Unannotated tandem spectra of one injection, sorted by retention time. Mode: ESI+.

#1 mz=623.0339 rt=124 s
m/z (Th)  intensity
623.0355  100
539.9977  44
477.9772  34
285.0712  24
476.9092  22
543.0359  20
617.8587  20
616.3970  19
504.6089  18
252.0556  18
541.0479  18
620.5806  18
162.0514  18
439.3907  17

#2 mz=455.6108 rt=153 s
m/z (Th)  intensity
152.0557  100
216.0857  37
153.0625  27
136.0608  22
137.0594  10
161.0564  10
387.8983  7
430.7084  7
64.8976  6
215.2753  6
113.0642  6
216.1336  6
232.0922  6
165.1351  6

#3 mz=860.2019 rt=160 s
m/z (Th)  intensity
136.0614  100
305.0521  24
161.0583  22
204.0826  15
860.1958  9
403.0145  8
207.0812  8
137.0647  8
152.0561  8
225.0822  8
637.1224  7
112.0492  7
161.0936  7
208.0860  6

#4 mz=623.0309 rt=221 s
m/z (Th)  intensity
623.0341  100
540.0015  50
213.1573  38
344.1449  31
413.9203  30
310.9448  29
599.5657  28
508.1867  27
167.8048  26
456.1724  26
299.9637  25
567.7775  25
206.9692  24
343.1476  24

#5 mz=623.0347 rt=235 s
m/z (Th)  intensity
540.0052  100
393.9643  89
372.1778  79
257.0946  74
557.9889  72
211.0786  67
226.0460  66
357.0230  64
164.9281  63
322.9763  63
183.1200  61
374.0246  60
130.0581  59
441.1249  59

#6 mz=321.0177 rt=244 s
m/z (Th)  intensity
242.0500  100
214.0545  48
227.0264  42
199.0305  36
243.0570  19
140.9119  13
200.0365  13
93.0715  13
187.0386  12
228.0307  12
245.1978  12
107.0826  11
233.1923  11
242.1476  11

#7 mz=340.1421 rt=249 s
m/z (Th)  intensity
223.0861  100
224.0901  55
209.0698  18
223.1242  12
324.0961  11
313.1891  11
179.0227  10
299.1110  10
137.1015  10
193.9438  10
125.0302  9
215.1474  9
327.0838  9
173.0834  9

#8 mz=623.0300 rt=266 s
m/z (Th)  intensity
623.0326  100
540.0007  53
120.1181  33
155.0656  32
280.0752  30
182.0911  29
377.2027  28
159.0914  27
235.2102  27
277.1091  27
477.9666  24
572.6470  24
110.0702  23
323.2369  23

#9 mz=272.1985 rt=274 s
m/z (Th)  intensity
159.0681  100
185.0823  46
172.0757  40
272.2001  35
184.0746  32
270.1796  23
128.9812  22
160.0707  19
105.0365  18
231.1549  18
173.0794  17
198.1053  16
149.1309  16
167.1718  16

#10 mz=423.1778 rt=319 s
m/z (Th)  intensity
142.9377  100
142.9598  22
210.2363  19
423.1800  15
314.7913  15
237.1503  14
153.0895  14
296.2914  13
99.0398  13
175.1131  12
313.1464  12
218.8981  12
111.0820  12
313.2133  11

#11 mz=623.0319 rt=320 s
m/z (Th)  intensity
623.0252  100
437.1845  62
540.0118  56
337.2047  52
557.9864  52
231.1462  43
393.9744  41
242.1290  38
203.1012  36
427.3159  36
596.8093  35
374.8942  35
359.0054  33
208.1233  32

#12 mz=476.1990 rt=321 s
m/z (Th)  intensity
337.2025  100
319.1952  54
355.2101  29
231.9679  21
187.0928  18
107.0857  15
195.9640  15
213.9699  15
321.2391  15
404.0396  14
353.8753  14
354.1783  14
184.0735  14
296.1921  13

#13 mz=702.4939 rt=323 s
m/z (Th)  intensity
288.2903  100
184.0722  31
289.2888  14
290.2960  5
126.0100  4
288.3378  4
286.1798  4
119.0892  4
326.1999  4
439.1573  4
451.0545  4
303.2816  4
287.3377  3
304.2341  3

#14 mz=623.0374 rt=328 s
m/z (Th)  intensity
540.0049  100
209.1083  78
282.2780  75
606.4050  57
283.2878  51
265.2729  44
379.8179  43
321.2396  43
437.1925  42
488.9392  42
212.2445  41
372.2208  41
431.0020  40
476.0459  40

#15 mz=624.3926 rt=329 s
m/z (Th)  intensity
622.0316  100
282.2801  17
540.0084  13
473.5031  9
395.1434  9
540.0751  7
282.3424  7
539.1378  7
300.2857  7
340.2157  7
311.2606  7
268.9935  6
184.0724  6
268.2898  6

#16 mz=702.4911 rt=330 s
m/z (Th)  intensity
288.2891  100
184.0722  41
289.2911  23
286.2698  5
305.1340  5
331.1295  4
437.2043  4
281.1411  4
217.8348  4
467.1788  4
185.0759  4
270.2892  4
256.8272  4
133.9819  4

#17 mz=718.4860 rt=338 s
m/z (Th)  intensity
304.2851  100
437.1870  46
305.2858  23
302.3099  17
437.2572  15
415.2114  14
171.9890  13
295.0709  13
543.1274  13
394.2818  13
373.2177  12
257.2540  12
432.2523  12
353.2396  12

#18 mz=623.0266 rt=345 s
m/z (Th)  intensity
171.1379  100
283.0259  94
558.0053  91
155.1081  76
539.9993  72
437.1878  66
173.0938  65
287.9850  65
542.3876  65
143.1055  64
287.1693  64
397.2022  64
271.9423  63
212.0890  61

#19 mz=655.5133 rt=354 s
m/z (Th)  intensity
339.2502  100
340.2514  24
337.2290  15
341.2611  11
357.2485  9
239.0917  8
272.1987  7
373.2283  7
312.1937  5
279.1413  5
339.0686  5
486.2869  5
338.2339  5
230.7563  5

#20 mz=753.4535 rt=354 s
m/z (Th)  intensity
437.1913  100
339.2495  64
438.1927  26
337.2308  13
340.2522  13
342.3267  12
184.0765  10
394.1832  10
341.2133  9
439.2038  9
216.8939  9
453.1035  9
125.0121  9
516.1352  9

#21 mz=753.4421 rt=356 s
m/z (Th)  intensity
337.2330  100
437.2011  77
338.2991  35
438.1948  34
338.2293  29
184.0733  25
338.1649  20
186.0201  17
339.2492  16
211.1824  16
150.9790  16
123.0352  15
199.1122  15
319.0229  14

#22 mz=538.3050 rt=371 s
m/z (Th)  intensity
421.2464  100
422.2491  39
406.2249  36
184.0739  26
153.1266  18
221.0713  17
421.3589  15
423.2624  15
403.2455  14
365.1257  14
502.0493  13
355.2346  13
422.0937  13
423.3033  13

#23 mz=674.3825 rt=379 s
m/z (Th)  intensity
315.1064  100
674.3844  97
381.2634  91
184.0733  64
527.3204  54
503.2444  53
382.2592  31
321.2365  31
171.1394  23
528.3077  21
153.1225  19
172.1405  19
357.1857  19
147.0702  18

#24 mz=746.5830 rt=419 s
m/z (Th)  intensity
184.0735  100
605.5469  10
603.5427  10
604.5314  9
605.5653  7
185.0695  7
606.5558  7
546.3485  5
603.6050  5
133.0851  5
164.9209  5
450.2554  5
219.1104  5
221.1349  5

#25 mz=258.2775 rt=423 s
m/z (Th)  intensity
175.0617  100
146.0597  35
186.0558  15
175.0950  15
147.0678  14
133.0530  12
176.0697  11
133.1031  11
156.0773  10
204.0939  10
130.0695  9
107.0827  9
177.0782  9
215.0916  9

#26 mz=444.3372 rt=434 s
m/z (Th)  intensity
444.3366  100
188.0752  84
214.1360  83
162.0577  79
199.0700  74
241.0810  74
136.0649  73
121.1003  72
186.1149  72
294.3025  71
136.9242  70
259.2821  67
261.1325  67
251.0396  66

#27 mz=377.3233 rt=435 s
m/z (Th)  intensity
359.3274  100
136.1229  47
109.0993  40
118.0444  39
184.9723  39
152.0505  38
310.2329  36
195.1245  33
240.2730  33
250.0924  33
149.1148  32
284.9561  31
159.1113  30
181.1479  30

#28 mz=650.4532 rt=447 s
m/z (Th)  intensity
184.0737  100
509.4537  38
637.3066  21
581.2418  15
321.2433  12
353.2661  10
185.0692  10
495.2848  9
511.3988  9
510.4569  9
99.0914  9
225.2285  8
374.9065  8
394.3304  8

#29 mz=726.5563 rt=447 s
m/z (Th)  intensity
184.0717  100
666.4719  31
667.4847  31
339.2897  30
133.0840  28
583.5070  27
589.5582  24
361.2851  23
463.1754  22
165.1660  21
119.0881  21
455.4180  20
585.4926  20
358.2269  20

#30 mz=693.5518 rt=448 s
m/z (Th)  intensity
552.5366  100
553.5401  56
184.0724  29
551.5123  28
550.5092  22
534.5356  19
581.2523  17
550.5155  16
120.9696  16
554.6218  15
313.2770  14
185.1136  14
149.0901  13
278.8896  13

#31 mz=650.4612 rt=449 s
m/z (Th)  intensity
184.0732  100
509.4555  49
637.3055  32
581.2434  24
510.4557  24
308.2382  20
264.2653  19
109.0967  15
349.2147  15
371.2607  15
364.0705  15
323.2281  14
198.0679  14
550.4960  14

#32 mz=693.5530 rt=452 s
m/z (Th)  intensity
552.5323  100
184.0707  39
553.5363  35
581.2385  16
377.3072  15
551.5123  15
312.2991  13
504.9922  12
554.5514  11
585.2691  10
369.2959  10
561.5283  10
319.3002  9
109.1048  9

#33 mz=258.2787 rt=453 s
m/z (Th)  intensity
175.0609  100
176.0627  24
146.0602  23
188.0722  20
147.0682  13
186.0573  9
148.0678  8
144.0822  7
189.0779  7
134.0570  6
174.1941  6
176.0987  6
130.0662  5
214.1050  5

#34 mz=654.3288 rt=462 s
m/z (Th)  intensity
581.2380  100
637.3013  97
638.3073  57
582.2410  30
252.2682  29
525.1606  29
583.2652  26
433.1779  23
124.0886  23
339.2842  21
597.2315  20
393.0852  20
639.3129  19
212.0866  15

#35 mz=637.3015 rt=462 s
m/z (Th)  intensity
581.2389  100
582.2467  22
104.1051  15
525.1794  15
353.2722  13
280.0739  12
345.3843  12
337.2685  11
304.9955  11
637.3098  10
243.0625  10
495.4018  10
581.3058  10
331.0261  10

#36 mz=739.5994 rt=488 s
m/z (Th)  intensity
184.0717  100
381.2968  33
186.0769  23
185.0731  17
382.3016  14
683.4929  8
737.5631  7
682.4766  7
600.5117  7
736.5679  7
681.5024  7
599.5068  6
558.4850  6
293.2880  5

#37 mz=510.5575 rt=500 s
m/z (Th)  intensity
510.5609  100
254.2808  21
508.5891  16
141.1431  15
144.0627  12
282.3144  12
268.3010  12
411.4003  12
157.0845  10
184.0772  10
255.2839  10
492.5477  10
287.3439  9
125.0921  9

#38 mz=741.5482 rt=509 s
m/z (Th)  intensity
184.0723  100
603.5234  19
260.1601  17
741.5515  15
185.0777  14
683.4719  12
604.5421  10
164.0062  8
599.4987  8
601.5242  8
682.4924  8
379.2630  8
602.5577  7
123.0859  7

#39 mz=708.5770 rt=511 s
m/z (Th)  intensity
184.0732  100
566.5551  17
185.0741  13
567.5559  11
565.5328  6
98.9845  5
104.1058  5
564.5284  5
186.0816  4
565.4642  3

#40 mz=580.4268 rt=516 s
m/z (Th)  intensity
184.0724  100
298.3231  23
461.3412  20
144.1197  19
139.1497  17
343.7472  17
157.0893  16
369.1004  15
151.0815  15
351.3177  15
131.0845  14
185.0762  14
277.1783  14
286.3133  14

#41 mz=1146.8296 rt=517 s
m/z (Th)  intensity
494.5645  100
496.5582  25
495.5680  23
810.6022  19
493.3682  18
553.4512  18
782.5691  18
265.1471  17
840.6436  17
483.5338  15
201.1568  15
402.3551  14
595.3288  14
784.5872  14

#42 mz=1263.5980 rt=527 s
m/z (Th)  intensity
643.2953  100
644.3005  36
621.3236  27
645.2988  10
622.3130  9
646.3048  7
643.4135  7
639.3441  6
646.5229  5
425.3920  5
684.3483  5
515.5499  5
644.6138  5
566.2880  5

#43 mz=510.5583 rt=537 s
m/z (Th)  intensity
510.5561  100
508.5790  17
286.3107  17
492.5440  14
254.2802  12
282.3120  11
493.5657  11
258.2749  10
479.4420  9
255.2832  8
339.0422  8
508.3770  7
507.7014  7
102.0932  7

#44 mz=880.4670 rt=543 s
m/z (Th)  intensity
260.1644  100
261.1633  22
621.3111  13
258.2739  8
258.1488  7
184.0762  6
536.5067  4
518.4957  4
622.3041  4
537.5016  4
451.3588  4
259.1224  4
557.5444  4
643.2892  3

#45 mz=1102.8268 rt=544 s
m/z (Th)  intensity
482.5284  100
480.5114  44
483.5319  27
481.5204  14
485.3632  11
480.3702  9
643.2870  8
644.2950  8
664.3911  7
451.3893  7
727.5808  7
621.3143  7
481.2878  7
523.4499  7

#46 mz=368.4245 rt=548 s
m/z (Th)  intensity
368.4251  100
164.1152  17
161.1014  16
104.0734  15
107.0861  14
114.0982  14
159.1194  14
366.3193  14
109.0988  13
245.9986  13
188.0923  13
326.7532  13
332.2376  13
184.0713  12

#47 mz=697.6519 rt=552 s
m/z (Th)  intensity
360.3202  100
361.3244  45
184.0699  24
260.1668  15
279.2697  11
164.0810  11
174.1509  10
343.2122  10
262.1684  10
359.3842  10
163.0895  10
359.3126  10
362.3175  10
262.2409  9

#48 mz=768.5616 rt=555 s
m/z (Th)  intensity
184.0724  100
627.5315  20
626.5049  12
185.0750  9
286.1761  9
625.5184  9
164.0079  8
481.5055  7
628.5266  7
768.5556  7
710.5013  7
629.5243  5
341.3544  5
183.1118  5

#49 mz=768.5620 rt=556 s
m/z (Th)  intensity
184.0723  100
627.5273  18
628.5237  14
629.5549  10
625.5188  9
628.5857  8
480.5170  7
288.1945  7
164.0066  7
494.5665  7
481.5231  7
147.9897  7
626.4964  6
766.5331  6

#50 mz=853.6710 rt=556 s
m/z (Th)  intensity
184.0726  100
204.0878  29
502.4997  20
134.1197  17
460.3789  16
782.5735  16
853.6653  16
313.2652  15
117.0789  15
141.1689  15
503.4896  14
588.3934  13
376.3440  13
851.5220  13

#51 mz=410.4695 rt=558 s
m/z (Th)  intensity
410.4690  100
270.3089  10
186.2197  6
228.8371  6
310.3528  6
275.2696  5
109.1003  5
242.3003  5
266.2814  5
151.0770  5
158.1604  5
267.2814  5
273.1399  5
321.2713  5

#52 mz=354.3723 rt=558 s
m/z (Th)  intensity
184.0737  100
284.2955  80
354.3718  76
264.2671  28
185.0851  18
214.2268  17
120.9848  15
144.1368  15
285.2954  15
98.9825  15
97.0990  15
121.0985  14
300.3014  14
338.3374  14

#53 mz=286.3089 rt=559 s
m/z (Th)  intensity
175.0615  100
188.0707  42
176.0704  38
146.0562  30
186.0546  29
202.0809  17
175.8263  14
121.0982  14
201.0815  13
159.0637  13
119.0724  12
162.1191  12
200.0691  12
245.1379  12

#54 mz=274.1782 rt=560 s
m/z (Th)  intensity
175.0607  100
274.1780  34
202.0877  18
123.0836  11
152.1534  11
188.0707  10
230.1340  10
176.0616  9
172.0799  8
188.1160  8
190.0845  8
188.0969  8
189.0747  8
148.0716  7

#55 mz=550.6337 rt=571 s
m/z (Th)  intensity
550.6260  100
363.1805  22
419.2455  20
141.1128  15
149.1193  15
492.5452  15
192.1185  13
171.1017  13
282.3231  13
498.2596  12
284.2901  11
254.2808  11
155.0142  11
296.2681  11

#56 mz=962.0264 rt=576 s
m/z (Th)  intensity
482.5243  100
480.5118  78
481.5089  74
483.5310  44
494.5654  31
484.5376  30
510.5410  27
352.2760  24
397.2591  23
514.4560  21
284.8086  21
484.3858  20
536.5724  19
655.4691  19

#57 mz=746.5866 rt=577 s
m/z (Th)  intensity
184.0723  100
185.0751  15
605.5457  12
606.5449  7
410.4666  5
744.5835  4
147.9874  4
353.2992  4
607.6865  3
266.2485  3
323.2833  3
267.2719  3

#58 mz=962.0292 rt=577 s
m/z (Th)  intensity
483.5307  100
482.5294  89
480.5105  78
481.5131  28
494.5598  27
537.5847  15
483.5902  15
495.5681  14
286.9935  14
479.3333  14
484.5375  14
429.3353  13
571.3823  13
326.8528  13

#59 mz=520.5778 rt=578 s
m/z (Th)  intensity
520.5844  100
268.3023  20
480.5066  17
243.1225  13
113.1338  12
284.2958  12
270.2856  12
279.2408  12
518.5457  11
175.0813  11
493.4666  11
473.3129  10
481.5030  10
252.2727  10

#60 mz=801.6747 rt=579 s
m/z (Th)  intensity
184.0735  100
264.2672  20
620.6100  15
602.5897  10
185.0726  9
621.6013  9
603.5982  6
260.1654  6
272.8848  5
602.6605  5
605.6104  5
621.5043  5
356.3472  4
783.6965  4

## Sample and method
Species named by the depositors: Pseudomonas aeruginosa group
Instrument: maXis
Setting: pH 8
Health: cystic fibrosis
Material: sputum culture in artificial CF medium
Data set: WinCF pH Experiments
Tags: cystic fibrosis
